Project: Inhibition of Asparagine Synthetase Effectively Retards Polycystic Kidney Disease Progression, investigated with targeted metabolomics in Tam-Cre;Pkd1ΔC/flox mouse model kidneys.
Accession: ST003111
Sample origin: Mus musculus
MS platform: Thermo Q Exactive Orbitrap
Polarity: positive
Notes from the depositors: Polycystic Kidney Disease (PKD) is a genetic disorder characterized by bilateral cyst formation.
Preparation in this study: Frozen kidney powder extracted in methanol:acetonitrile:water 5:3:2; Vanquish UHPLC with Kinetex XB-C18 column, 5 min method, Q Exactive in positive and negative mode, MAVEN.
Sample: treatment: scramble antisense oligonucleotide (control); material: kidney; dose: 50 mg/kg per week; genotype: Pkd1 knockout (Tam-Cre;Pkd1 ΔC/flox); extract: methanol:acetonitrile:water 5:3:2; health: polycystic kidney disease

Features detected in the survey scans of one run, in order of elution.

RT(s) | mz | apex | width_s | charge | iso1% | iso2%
112 | 402.212 | 1.0e5 | 1 | - | - | -
112 | 246.170 | 8.9e4 | 2 | - | - | -
112 | 272.149 | 8.8e4 | 4 | - | - | -
112 | 129.055 | 8.1e4 | 1 | - | - | -
112 | 288.217 | 2.0e6 | 1 | 1 | 15 | -
112 | 99.014 | 9.6e5 | 2 | - | - | -
112 | 394.058 | 7.9e5 | 1 | 1 | 15 | 19
112 | 400.269 | 6.5e5 | 1 | 1 | 25 | -
112 | 208.097 | 4.5e5 | 2 | - | - | -
112 | 325.212 | 4.0e5 | 1 | - | - | -
112 | 301.162 | 3.7e5 | 1 | - | - | -
112 | 209.154 | 3.4e5 | 3 | - | - | -
112 | 243.159 | 3.0e5 | 1 | - | - | -
112 | 338.163 | 2.9e5 | 2 | - | - | -
112 | 399.037 | 2.6e5 | 1 | - | - | -
112 | 364.179 | 2.1e5 | 2 | - | - | -
112 | 267.134 | 2.0e5 | 1 | - | - | -
112 | 426.285 | 1.6e5 | 1 | - | - | -
112 | 238.108 | 1.6e5 | 1 | - | - | -
112 | 232.097 | 1.5e5 | 1 | - | - | -
112 | 220.097 | 1.5e5 | 1 | - | - | -
112 | 284.149 | 1.4e5 | 3 | - | - | -
112 | 191.070 | 1.4e5 | 1 | - | - | -
112 | 406.207 | 1.2e5 | 2 | - | - | -
112 | 283.154 | 1.1e5 | 2 | - | - | -
112 | 186.112 | 8.0e5 | 2 | - | - | -
112 | 287.196 | 6.8e5 | 1 | - | - | -
112 | 231.141 | 5.2e5 | 1 | - | - | -
112 | 237.116 | 4.2e5 | 2 | - | - | -
112 | 377.196 | 3.7e5 | 2 | 1 | 28 | -
112 | 152.995 | 2.5e5 | 10 | - | - | -
112 | 346.168 | 2.2e5 | 2 | - | - | -
112 | 537.233 | 1.8e5 | 1 | - | - | -
112 | 240.159 | 1.6e5 | 1 | - | - | -
112 | 411.162 | 1.6e5 | 1 | - | - | -
112 | 99.011 | 1.6e5 | 9 | - | - | -
112 | 300.217 | 1.2e5 | 1 | - | - | -
112 | 254.066 | 1.1e5 | 1 | - | - | -
112 | 188.038 | 1.0e5 | 1 | - | - | -
112 | 241.180 | 9.9e4 | 4 | - | - | -
112 | 436.109 | 9.6e4 | 2 | - | - | -
112 | 271.227 | 9.3e4 | 17 | - | - | -
113 | 539.249 | 7.6e5 | 1 | 1 | 26 | -
113 | 239.164 | 2.9e5 | 6 | - | - | -
113 | 226.119 | 2.8e5 | 1 | - | - | -
113 | 322.132 | 2.7e5 | 1 | - | - | -
113 | 239.128 | 1.5e5 | 2 | - | - | -
113 | 287.146 | 1.5e5 | 1 | - | - | -
113 | 200.143 | 1.4e5 | 1 | - | - | -
113 | 399.163 | 1.1e5 | 1 | - | - | -
113 | 265.165 | 1.0e5 | 1 | - | - | -
113 | 157.989 | 9.7e4 | 8 | - | - | -
113 | 91.006 | 9.3e4 | 7 | - | - | -
113 | 290.196 | 8.1e4 | 3 | - | - | -
113 | 218.139 | 1.0e6 | 1 | 1 | 9 | -
113 | 247.108 | 8.2e5 | 2 | 1 | 12 | -
113 | 251.185 | 6.9e5 | 2 | 1 | 16 | -
113 | 195.993 | 2.6e5 | 12 | - | - | -
113 | 251.131 | 2.3e5 | 2 | - | - | -
113 | 200.128 | 2.1e5 | 2 | - | - | -
113 | 223.169 | 2.1e5 | 2 | - | - | -
113 | 216.050 | 1.4e5 | 1 | - | - | -
113 | 241.143 | 1.4e5 | 8 | - | - | -
113 | 370.149 | 1.3e5 | 1 | - | - | -
113 | 172.006 | 1.3e5 | 8 | - | - | -
113 | 155.546 | 1.3e5 | 1 | - | - | -
113 | 295.211 | 1.1e5 | 1 | - | - | -
113 | 162.022 | 1.1e5 | 1 | - | - | -
113 | 412.321 | 9.7e4 | 1 | - | - | -
113 | 273.167 | 8.5e5 | 2 | - | - | -
113 | 118.528 | 7.9e5 | 14 | - | - | -
113 | 252.159 | 7.6e5 | 1 | 1 | 18 | -
113 | 318.137 | 5.6e5 | 1 | - | - | -
113 | 304.158 | 4.7e5 | 1 | - | - | -
113 | 373.274 | 4.2e5 | 2 | - | - | -
113 | 347.185 | 4.0e5 | 1 | - | - | -
113 | 68.993 | 3.3e5 | 8 | - | - | -
113 | 336.148 | 3.1e5 | 1 | - | - | -
113 | 98.014 | 2.8e5 | 10 | - | - | -
113 | 596.356 | 2.8e5 | 5 | 1 | 38 | -
113 | 112.520 | 2.6e5 | 3 | - | - | -
113 | 255.207 | 1.3e5 | 1 | - | - | -
113 | 267.195 | 1.3e5 | 4 | - | - | -
113 | 100.014 | 1.3e5 | 10 | - | - | -
113 | 391.284 | 1.3e5 | 1 | - | - | -
113 | 153.993 | 7.8e4 | 6 | - | - | -
113 | 137.133 | 9.0e5 | 2 | 1 | 10 | -
113 | 131.974 | 7.0e5 | 11 | - | - | -
113 | 284.058 | 4.9e5 | 2 | - | - | -
113 | 281.150 | 2.6e5 | 1 | - | - | -
113 | 286.635 | 1.5e5 | 2 | - | - | -
113 | 256.154 | 1.2e5 | 2 | - | - | -
113 | 85.076 | 1.2e5 | 2 | - | - | -
113 | 201.112 | 8.3e4 | 5 | - | - | -
114 | 131.049 | 1.8e6 | 1 | 1 | 12 | -
114 | 97.515 | 9.7e5 | 51 | - | - | -
114 | 237.149 | 9.2e5 | 2 | 1 | 14 | -
114 | 434.238 | 4.0e5 | 1 | - | - | -
114 | 542.322 | 3.7e5 | 2 | 1 | 31 | -
114 | 188.201 | 3.4e5 | 1 | - | - | -
